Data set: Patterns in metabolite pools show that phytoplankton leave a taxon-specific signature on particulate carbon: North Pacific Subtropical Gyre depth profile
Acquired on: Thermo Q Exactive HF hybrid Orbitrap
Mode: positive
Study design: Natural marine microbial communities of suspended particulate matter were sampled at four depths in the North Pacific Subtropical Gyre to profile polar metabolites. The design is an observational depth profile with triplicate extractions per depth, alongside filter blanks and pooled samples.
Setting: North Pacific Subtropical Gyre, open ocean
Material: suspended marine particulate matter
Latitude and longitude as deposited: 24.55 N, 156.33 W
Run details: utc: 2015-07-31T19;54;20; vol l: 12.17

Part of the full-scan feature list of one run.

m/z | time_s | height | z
111.045 | 224 | 4.4e5 | -
173.081 | 224 | 1.1e5 | -
126.055 | 224 | 4.8e4 | -
234.134 | 224 | 3.2e4 | -
217.107 | 225 | 3.7e5 | 1
370.208 | 225 | 3.3e5 | 1
239.089 | 225 | 3.3e5 | 1
331.137 | 225 | 4.1e4 | -
155.070 | 225 | 3.9e4 | -
335.170 | 225 | 2.7e5 | 1
398.239 | 225 | 2.3e5 | 1
444.744 | 225 | 5.6e4 | 2
279.171 | 225 | 1.1e5 | -
260.186 | 225 | 1.0e5 | -
262.165 | 225 | 3.8e4 | -
253.658 | 227 | 8.0e4 | -
118.087 | 227 | 3.4e5 | -
217.105 | 227 | 1.2e5 | -
138.055 | 227 | 6.4e4 | -
152.036 | 227 | 3.1e5 | -
182.033 | 227 | 2.5e5 | -
141.007 | 227 | 2.4e5 | -
110.009 | 227 | 1.7e5 | -
164.921 | 227 | 1.7e5 | -
159.017 | 227 | 1.3e5 | -
192.062 | 227 | 1.3e5 | -
184.030 | 227 | 9.8e4 | -
143.004 | 227 | 7.8e4 | -
169.046 | 227 | 5.8e4 | -
233.608 | 228 | 1.3e5 | 2
398.742 | 228 | 3.9e4 | -
380.175 | 228 | 3.0e4 | -
409.225 | 229 | 4.9e4 | -
307.716 | 229 | 4.7e4 | -
366.213 | 230 | 5.6e4 | -
343.137 | 231 | 1.0e5 | -
110.522 | 231 | 7.6e4 | -
435.185 | 231 | 3.6e4 | -
338.181 | 231 | 3.5e4 | -
321.155 | 231 | 3.5e4 | -
375.163 | 231 | 3.6e5 | 1
370.208 | 231 | 1.3e5 | 1
335.170 | 231 | 1.2e5 | 1
432.574 | 232 | 6.5e4 | 3
329.150 | 232 | 5.6e4 | -
390.888 | 232 | 5.3e4 | -
151.092 | 233 | 4.1e4 | -
388.211 | 233 | 3.6e4 | -
180.575 | 233 | 3.1e4 | -
142.123 | 234 | 4.0e4 | -
371.229 | 234 | 3.3e4 | -
188.128 | 234 | 4.1e4 | -
172.133 | 234 | 4.1e4 | -
170.118 | 234 | 7.7e4 | -
403.724 | 234 | 4.0e4 | -
183.078 | 234 | 3.8e4 | -
210.110 | 234 | 3.2e4 | -
146.060 | 235 | 1.5e5 | -
152.017 | 235 | 5.2e4 | -
461.238 | 235 | 3.1e4 | -
395.727 | 236 | 9.6e4 | 2
99.014 | 236 | 2.9e4 | -
180.575 | 236 | 4.1e4 | -
376.719 | 236 | 3.0e4 | -
376.203 | 236 | 1.0e5 | 2
217.155 | 237 | 8.9e4 | -
223.131 | 237 | 3.4e4 | -
350.218 | 238 | 2.8e5 | 1
124.042 | 239 | 3.1e5 | -
287.149 | 239 | 2.8e5 | 1
327.142 | 239 | 1.3e5 | 1
162.055 | 239 | 1.2e5 | -
229.107 | 239 | 5.1e4 | -
211.097 | 239 | 2.9e4 | -
290.160 | 239 | 3.6e4 | -
312.142 | 239 | 3.6e4 | -
322.186 | 239 | 3.5e4 | -
142.052 | 240 | 5.6e4 | -
503.770 | 240 | 9.7e4 | 2
320.171 | 240 | 4.5e5 | 1
180.575 | 240 | 4.7e4 | -
365.229 | 241 | 3.5e4 | -
403.216 | 241 | 6.0e4 | 2
110.522 | 242 | 1.3e5 | -
243.123 | 242 | 3.2e4 | -
329.150 | 243 | 4.1e4 | -
427.563 | 243 | 3.6e4 | 3
404.563 | 243 | 3.1e4 | -
159.560 | 243 | 3.3e4 | -
181.072 | 244 | 8.5e4 | -
168.565 | 244 | 7.8e4 | -
180.575 | 244 | 7.5e4 | -
143.049 | 244 | 6.9e4 | -
323.091 | 244 | 3.7e4 | -
213.284 | 244 | 3.3e4 | -
266.101 | 244 | 3.1e4 | -
214.900 | 244 | 3.0e4 | -
185.115 | 244 | 3.4e5 | 1
262.050 | 244 | 2.4e5 | 1
216.096 | 244 | 9.6e4 | -
339.069 | 244 | 7.3e4 | -
515.781 | 244 | 3.5e4 | -
229.107 | 244 | 3.2e4 | -
422.730 | 244 | 3.0e4 | -
304.166 | 245 | 3.6e4 | -
487.762 | 245 | 3.5e4 | -
354.089 | 245 | 3.1e4 | -
202.997 | 245 | 2.9e4 | -
127.039 | 245 | 3.8e5 | -
350.218 | 245 | 2.4e5 | 1
111.045 | 245 | 2.4e5 | -
141.047 | 245 | 2.3e5 | -
99.045 | 245 | 1.3e5 | -
130.087 | 245 | 9.2e4 | -
216.095 | 245 | 7.7e4 | -
115.039 | 245 | 6.4e4 | -
109.029 | 245 | 6.1e4 | -
287.149 | 245 | 2.3e5 | 1
228.232 | 245 | 5.5e4 | -
327.142 | 246 | 1.0e5 | -
167.549 | 246 | 4.4e4 | -
637.342 | 246 | 8.9e4 | 2
328.721 | 247 | 4.4e4 | 2
287.821 | 247 | 3.7e4 | -
111.045 | 248 | 2.0e5 | -
141.047 | 248 | 1.7e5 | -
110.061 | 248 | 1.6e5 | -
113.024 | 248 | 1.0e5 | -
96.045 | 248 | 9.2e4 | -
126.055 | 248 | 7.7e4 | -
476.307 | 248 | 6.0e4 | -
159.011 | 248 | 5.2e4 | -
144.138 | 248 | 4.0e4 | -
138.055 | 248 | 3.4e4 | -
125.082 | 248 | 3.2e4 | -
111.081 | 248 | 2.9e4 | -
343.137 | 248 | 2.3e5 | 1
110.072 | 248 | 1.2e5 | -
366.213 | 248 | 6.0e4 | -
214.115 | 248 | 4.3e4 | -
572.768 | 248 | 4.1e4 | 2
321.155 | 248 | 3.7e4 | -
338.181 | 248 | 3.4e4 | -
520.277 | 249 | 5.5e4 | 1
460.277 | 249 | 4.8e4 | 2
279.171 | 249 | 1.8e5 | 1
535.821 | 249 | 4.0e4 | -
158.003 | 249 | 3.2e4 | -
115.964 | 249 | 1.3e5 | -
99.513 | 249 | 1.2e5 | -
99.014 | 249 | 7.6e4 | -
373.245 | 250 | 6.8e4 | -
324.863 | 250 | 5.7e4 | -
257.136 | 250 | 6.6e4 | -
355.139 | 250 | 3.2e4 | -
320.724 | 251 | 1.8e5 | 2
350.202 | 251 | 3.8e4 | -
570.307 | 251 | 3.4e4 | 2
180.990 | 251 | 4.4e5 | -
246.955 | 251 | 4.3e5 | -
170.961 | 251 | 4.3e5 | -
141.984 | 251 | 4.3e5 | -
138.995 | 251 | 4.1e5 | -
144.982 | 251 | 4.0e5 | -
110.521 | 251 | 3.3e5 | -
109.522 | 251 | 2.9e5 | -
128.951 | 251 | 2.8e5 | -
137.988 | 251 | 2.7e5 | -
97.515 | 251 | 2.7e5 | -
110.519 | 251 | 2.4e5 | -
165.983 | 251 | 2.4e5 | -
254.987 | 251 | 2.4e5 | -
131.534 | 251 | 2.2e5 | -
192.062 | 251 | 2.1e5 | -
112.967 | 251 | 2.1e5 | -
117.960 | 251 | 2.0e5 | -
294.000 | 251 | 1.9e5 | -
165.068 | 251 | 1.8e5 | -
114.965 | 251 | 1.8e5 | -
140.951 | 251 | 1.8e5 | -
195.994 | 251 | 1.8e5 | -
133.927 | 251 | 1.7e5 | -
143.004 | 251 | 1.7e5 | -
100.510 | 251 | 1.6e5 | -
100.025 | 251 | 1.6e5 | -
173.957 | 251 | 1.5e5 | -
146.980 | 251 | 1.5e5 | -
113.017 | 251 | 1.5e5 | -
183.986 | 251 | 1.5e5 | -
159.017 | 251 | 1.5e5 | -
181.988 | 251 | 1.4e5 | -
118.087 | 251 | 1.3e5 | -
181.015 | 251 | 1.3e5 | -
95.044 | 251 | 1.3e5 | -
175.535 | 251 | 1.2e5 | -
224.012 | 251 | 1.2e5 | -
129.979 | 251 | 1.1e5 | -
155.988 | 251 | 1.1e5 | -
171.959 | 251 | 1.1e5 | -
166.991 | 251 | 8.7e4 | -
170.985 | 251 | 8.3e4 | -
98.014 | 251 | 8.1e4 | -
94.546 | 251 | 8.0e4 | -
178.991 | 251 | 8.0e4 | -
130.533 | 251 | 7.9e4 | -
111.521 | 251 | 7.2e4 | -
133.975 | 251 | 5.4e4 | -
252.973 | 251 | 5.3e4 | -
161.014 | 251 | 4.8e4 | -
125.964 | 251 | 4.8e4 | -
189.959 | 251 | 4.5e4 | -
345.153 | 251 | 3.9e4 | -
114.972 | 251 | 3.8e4 | -
222.657 | 251 | 3.4e4 | -
195.050 | 251 | 3.2e4 | -
413.267 | 251 | 3.2e4 | -
507.208 | 252 | 4.4e4 | -
376.719 | 252 | 4.2e4 | -
272.186 | 253 | 8.2e4 | -
184.540 | 253 | 7.0e4 | -
185.024 | 253 | 3.6e4 | -
327.141 | 253 | 3.4e4 | -
490.287 | 253 | 3.2e4 | -
369.215 | 253 | 4.3e4 | 3
340.703 | 253 | 4.1e4 | -
379.232 | 253 | 3.7e4 | -
214.115 | 254 | 3.3e4 | -
231.567 | 254 | 9.6e4 | -
223.578 | 254 | 4.8e4 | -
380.691 | 254 | 3.1e4 | -
405.135 | 254 | 2.2e5 | 1
384.162 | 254 | 1.4e5 | 1
382.150 | 254 | 1.1e5 | -
252.080 | 254 | 8.0e4 | -
377.146 | 254 | 6.2e4 | -
244.092 | 254 | 3.4e4 | -
395.709 | 254 | 3.3e4 | -
488.307 | 255 | 3.0e5 | 1
527.265 | 255 | 7.3e4 | 2
468.245 | 255 | 5.3e4 | -
357.538 | 255 | 4.1e4 | 3
449.246 | 255 | 3.0e4 | 3
241.102 | 255 | 3.5e4 | -
213.983 | 255 | 4.2e5 | -
110.522 | 255 | 4.1e5 | -
139.988 | 255 | 3.8e5 | -
155.994 | 255 | 3.5e5 | -
141.959 | 255 | 3.4e5 | -
196.017 | 255 | 3.3e5 | -
109.023 | 255 | 3.0e5 | -
112.018 | 255 | 2.9e5 | -
167.999 | 255 | 2.7e5 | -
405.176 | 255 | 2.4e5 | 1
111.969 | 255 | 2.1e5 | -
126.972 | 255 | 2.1e5 | -
155.991 | 255 | 1.6e5 | -
115.964 | 255 | 1.5e5 | -
159.969 | 255 | 1.5e5 | -
158.986 | 255 | 1.4e5 | -
215.980 | 255 | 1.4e5 | -
141.984 | 255 | 1.3e5 | -
138.995 | 255 | 1.1e5 | -
131.930 | 255 | 1.1e5 | -
149.941 | 255 | 9.1e4 | -
144.982 | 255 | 8.8e4 | -
170.961 | 255 | 8.3e4 | -
184.986 | 255 | 8.2e4 | -
97.515 | 255 | 7.9e4 | -
180.990 | 255 | 7.8e4 | -
110.519 | 255 | 7.0e4 | -
445.169 | 255 | 6.8e4 | -
224.012 | 255 | 6.5e4 | -
131.534 | 255 | 5.9e4 | -
111.522 | 255 | 5.9e4 | -
155.988 | 255 | 5.3e4 | -
200.972 | 255 | 4.8e4 | -
440.213 | 255 | 4.4e4 | -
363.185 | 256 | 5.5e4 | 2
400.772 | 256 | 5.1e4 | -
153.055 | 256 | 4.1e4 | -
547.309 | 256 | 2.9e4 | -
344.870 | 257 | 1.2e5 | 3
180.575 | 257 | 3.3e4 | -
832.376 | 258 | 3.2e4 | 2
426.217 | 258 | 7.5e4 | 2
375.232 | 259 | 9.0e4 | 2
392.240 | 260 | 4.3e4 | -
371.132 | 260 | 1.4e5 | 1
394.208 | 260 | 9.2e4 | -
370.208 | 260 | 7.8e4 | -
479.211 | 260 | 4.8e4 | -
375.163 | 260 | 4.3e4 | -
343.137 | 260 | 3.9e4 | -
366.176 | 260 | 3.7e4 | -
474.255 | 260 | 3.7e4 | -
349.150 | 260 | 3.0e4 | -
112.018 | 261 | 4.5e5 | -
141.959 | 261 | 4.0e5 | -
109.023 | 261 | 3.4e5 | -
159.969 | 261 | 1.7e5 | -
184.986 | 261 | 1.4e5 | -
180.990 | 261 | 1.0e5 | -
111.522 | 261 | 9.0e4 | -
97.515 | 261 | 8.5e4 | -
131.534 | 261 | 8.0e4 | -
110.519 | 261 | 7.4e4 | -
196.550 | 261 | 5.9e4 | -
130.534 | 261 | 5.6e4 | -
100.510 | 261 | 4.8e4 | -
175.535 | 261 | 3.5e4 | -
113.017 | 262 | 4.1e4 | -
426.211 | 262 | 3.9e4 | -
99.513 | 262 | 1.1e5 | -
110.521 | 262 | 1.0e5 | -
111.522 | 262 | 7.1e4 | -
125.964 | 262 | 2.9e4 | -
156.991 | 263 | 4.4e5 | -
152.995 | 263 | 4.2e5 | -
213.983 | 263 | 4.1e5 | -
141.984 | 263 | 1.8e5 | -
115.964 | 263 | 1.8e5 | -
167.999 | 263 | 1.7e5 | -
111.969 | 263 | 1.7e5 | -
131.930 | 263 | 1.6e5 | -
158.986 | 263 | 1.6e5 | -
141.007 | 263 | 1.4e5 | -
155.991 | 263 | 1.4e5 | -
149.941 | 263 | 1.4e5 | -
215.980 | 263 | 1.3e5 | -
126.972 | 263 | 1.2e5 | -
164.921 | 263 | 1.2e5 | -
138.995 | 263 | 1.1e5 | -
184.030 | 263 | 9.1e4 | -
144.982 | 263 | 8.6e4 | -
170.961 | 263 | 8.1e4 | -
117.960 | 263 | 7.0e4 | -
441.733 | 263 | 5.7e4 | 2
143.004 | 263 | 5.0e4 | -
181.015 | 263 | 4.9e4 | -
140.951 | 263 | 4.9e4 | -
171.960 | 263 | 4.7e4 | -
166.991 | 263 | 4.6e4 | -
215.983 | 263 | 4.5e4 | -
155.988 | 263 | 4.0e4 | -
173.957 | 263 | 3.7e4 | -
180.575 | 263 | 3.2e4 | -
379.180 | 263 | 6.9e4 | 2
374.704 | 263 | 4.0e4 | -
421.772 | 265 | 2.7e5 | 2
373.222 | 265 | 4.6e4 | 2
371.220 | 265 | 3.2e4 | -
447.184 | 265 | 1.3e5 | 1
470.260 | 265 | 4.6e4 | -
442.229 | 265 | 4.1e4 | -
407.192 | 265 | 3.9e4 | -
260.128 | 266 | 9.7e4 | 1
367.198 | 266 | 3.9e4 | -
456.270 | 267 | 5.0e4 | 2
348.156 | 268 | 9.7e4 | 1
415.159 | 268 | 5.0e4 | -
409.243 | 268 | 3.9e4 | 2
505.275 | 269 | 3.5e4 | 3
288.182 | 269 | 2.0e5 | 1
285.131 | 269 | 1.0e5 | -
207.099 | 269 | 2.9e4 | -
167.107 | 269 | 7.5e4 | -
454.746 | 269 | 5.0e4 | 2
263.149 | 269 | 4.6e4 | -
308.207 | 269 | 3.9e4 | -
367.690 | 269 | 3.2e4 | -
263.498 | 270 | 5.2e4 | 3
359.170 | 272 | 1.9e5 | 1
301.128 | 272 | 7.7e4 | -
394.208 | 272 | 3.7e4 | -
456.163 | 272 | 2.2e5 | 1
422.239 | 272 | 1.6e5 | 1
399.163 | 272 | 5.3e4 | -
428.251 | 272 | 3.1e4 | 3
646.305 | 272 | 3.0e4 | 2
425.899 | 273 | 3.6e4 | 3
663.381 | 273 | 3.9e4 | 2
442.590 | 274 | 2.8e5 | 3
209.091 | 274 | 1.7e5 | 2
417.175 | 274 | 8.4e4 | -
200.086 | 274 | 7.4e4 | -
385.318 | 274 | 5.5e4 | -
601.955 | 274 | 3.2e4 | 3
457.770 | 274 | 3.2e4 | -
404.732 | 274 | 3.1e4 | -
340.260 | 275 | 2.1e5 | 1
449.725 | 275 | 8.7e4 | 2
362.242 | 275 | 4.1e4 | -
524.235 | 275 | 3.0e4 | -
172.066 | 275 | 3.0e4 | -
180.054 | 275 | 1.5e5 | 2
303.144 | 275 | 1.0e5 | -
364.197 | 275 | 7.2e4 | -
446.725 | 275 | 5.9e4 | 2
382.207 | 275 | 4.9e4 | -
355.139 | 275 | 4.8e4 | -
